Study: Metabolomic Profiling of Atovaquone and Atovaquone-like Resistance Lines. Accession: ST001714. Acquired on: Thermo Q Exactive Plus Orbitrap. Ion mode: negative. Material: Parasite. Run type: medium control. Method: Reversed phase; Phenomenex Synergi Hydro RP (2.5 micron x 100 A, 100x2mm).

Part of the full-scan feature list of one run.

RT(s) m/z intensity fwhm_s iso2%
828 263.007 1.3e5 13 -
828 204.124 8.5e4 5 -
829 348.185 4.0e5 7 -
829 162.056 3.2e5 6 -
829 373.307 1.4e5 14 -
829 227.964 1.2e5 6 -
830 200.986 3.9e5 6 -
830 235.072 2.6e5 6 -
830 190.051 2.6e5 7 -
830 202.108 1.5e5 17 -
830 171.066 5.5e5 11 -
830 199.097 2.1e5 7 -
830 196.092 1.3e5 42 -
830 174.113 1.0e5 44 -
831 191.092 3.2e5 21 -
831 189.077 2.8e5 11 -
831 236.971 2.0e5 48 -
831 276.199 1.4e5 42 -
831 134.895 1.2e5 44 -
831 204.124 1.1e5 39 -
831 238.891 1.1e5 8 -
831 248.997 5.3e5 7 -
831 194.095 3.6e5 42 -
831 156.067 2.5e5 22 -
831 336.859 2.1e5 9 -
831 200.945 1.9e5 14 -
831 211.969 1.7e5 6 -
831 163.040 1.4e5 7 -
831 215.093 1.2e5 14 -
831 233.103 1.2e5 9 -
831 138.056 8.8e4 8 -
831 346.965 8.7e4 5 -
832 158.118 5.1e5 44 -
832 145.051 1.5e5 10 -
833 246.171 1.6e5 44 -
833 190.015 2.4e5 5 -
833 168.981 1.7e5 7 -
833 183.989 1.6e5 6 -
833 112.004 1.2e5 6 -
833 299.234 1.0e5 36 -
834 116.929 5.0e5 49 -
834 185.082 4.3e5 51 -
834 219.143 2.5e5 47 -
834 230.176 2.4e5 39 -
834 154.948 1.9e5 5 -
834 287.985 1.0e5 6 -
834 117.056 9.4e4 45 -
835 188.035 2.0e5 6 -
835 145.069 9.9e4 9 -
836 260.150 3.1e5 26 -
836 211.098 1.7e5 8 -
836 158.009 1.2e5 7 -
836 138.985 2.4e5 7 -
836 236.056 2.3e5 5 -
836 266.153 1.5e5 14 -
836 290.197 1.1e5 17 -
837 291.181 3.8e5 6 -
837 196.976 3.0e5 5 -
837 191.090 2.6e5 8 -
837 213.074 2.1e5 10 -
837 200.129 2.1e5 21 -
837 154.919 2.0e5 17 -
837 265.036 1.8e5 8 -
837 303.076 1.7e5 10 -
837 236.106 1.7e5 15 -
837 152.039 1.1e5 8 -
837 186.041 9.1e4 5 -
837 199.805 8.6e4 29 -
837 254.103 8.5e4 10 -
837 181.064 2.3e5 9 -
837 304.213 1.7e5 9 -
837 115.076 1.5e5 18 -
839 313.163 4.1e5 7 -
839 255.121 1.1e5 9 -
839 203.046 2.9e5 10 -
839 189.094 2.4e5 10 -
839 197.808 1.8e5 24 -
839 195.811 1.6e5 23 -
839 309.093 1.4e5 10 -
839 145.104 1.1e5 6 -
839 205.043 9.5e4 10 -
840 191.979 2.1e5 6 -
840 415.354 3.0e5 11 -
840 331.216 2.7e5 13 -
840 242.960 1.5e5 7 -
841 355.260 4.5e5 11 -
841 391.310 3.9e5 12 30
842 161.045 1.0e5 15 -
842 333.213 9.0e4 11 -
843 356.264 1.0e5 10 -
843 112.937 3.3e5 7 -
843 199.061 2.0e5 8 -
843 348.167 1.4e5 6 -
843 337.050 1.1e5 7 -
844 364.162 3.1e5 7 9
844 154.087 2.1e5 39 -
844 201.025 1.2e5 105 -
845 170.052 1.2e5 39 -
846 157.050 2.5e5 8 -
846 197.082 9.6e4 11 -
846 184.991 2.4e5 6 -
847 342.973 3.6e5 7 11
847 208.025 1.4e5 5 -
848 159.066 4.1e5 13 -
848 233.103 1.7e5 21 -
848 136.040 1.2e5 6 -
848 197.079 1.1e5 36 -
848 265.046 9.9e4 6 -
848 182.988 4.7e5 26 -
848 245.034 4.2e5 43 -
848 215.176 2.7e5 14 -
848 205.072 2.5e5 7 -
848 112.986 2.4e5 51 -
848 157.123 2.4e5 55 -
848 130.087 2.2e5 108 -
848 185.043 2.0e5 36 -
848 296.184 2.0e5 39 -
848 218.006 1.8e5 46 -
848 272.223 1.3e5 11 -
848 192.958 1.0e5 39 -
848 148.061 1.0e5 114 -
848 300.218 8.9e4 13 -
849 322.215 3.7e5 10 -
849 188.982 3.1e5 7 -
849 251.051 2.4e5 35 -
849 199.097 1.1e5 35 -
850 142.087 8.8e4 21 -
851 127.001 4.7e5 40 -
851 368.242 2.2e5 10 -
851 155.002 1.9e5 43 -
851 116.972 1.7e5 35 -
851 155.033 1.2e5 38 -
851 324.212 1.1e5 8 -
851 211.098 2.9e5 10 -
851 212.166 2.7e5 11 -
852 305.237 1.8e5 23 -
853 299.006 3.9e5 41 -
853 305.023 1.8e5 34 -
853 250.121 1.2e5 44 -
854 151.061 2.7e5 111 -
854 329.281 1.7e5 14 -
854 200.093 1.1e5 13 -
854 246.135 1.0e5 44 -
854 209.004 9.0e4 32 -
854 168.067 2.8e5 102 -
854 259.166 2.6e5 11 -
854 327.037 1.2e5 38 -
854 160.040 1.0e5 7 -
855 198.077 2.3e5 7 -
855 170.119 3.7e5 68 -
855 237.074 3.2e5 9 -
855 202.987 1.9e5 44 -
856 262.121 2.1e5 19 29
856 211.059 9.8e4 7 -
857 127.076 5.8e5 27 -
857 267.008 1.4e5 7 -
857 173.001 9.3e4 7 -
859 195.033 1.1e5 7 -
860 228.197 2.8e5 22 -
860 251.111 9.8e4 13 -
861 268.132 1.6e5 15 -
861 143.021 8.5e4 60 -
861 217.072 2.4e5 8 -
863 188.093 1.3e5 10 -
863 233.103 1.3e5 18 -
863 226.108 9.9e4 10 -
863 114.092 9.2e4 45 -
863 136.077 3.4e5 12 -
863 232.155 3.3e5 26 -
863 160.935 2.8e5 39 -
863 187.061 2.0e5 14 -
863 168.103 1.6e5 15 -
863 135.045 8.6e4 106 -
864 258.207 1.2e5 11 -
865 280.132 4.8e5 15 34
865 377.294 2.3e5 17 -
865 276.137 1.3e5 12 -
865 153.056 1.2e5 48 -
866 244.111 2.1e5 7 32
866 300.182 1.5e5 13 -
866 304.177 1.6e5 27 -
867 278.116 2.1e5 10 -
867 244.155 2.0e5 14 -
867 284.150 9.0e4 11 -
868 243.171 1.3e5 14 -
869 302.161 2.5e5 11 -
869 169.062 1.5e5 7 -
869 120.045 9.2e4 6 -
870 169.087 3.1e5 10 -
870 159.081 2.9e5 5 -
870 316.249 1.2e5 19 -
871 159.081 3.0e5 3 -
871 285.132 1.3e5 10 -
871 138.020 9.9e4 13 -
871 219.087 8.4e4 35 -
871 265.127 3.8e5 13 -
871 404.265 3.0e5 7 -
871 251.013 2.8e5 6 -
871 269.137 2.6e5 12 -
871 264.131 2.0e5 12 -
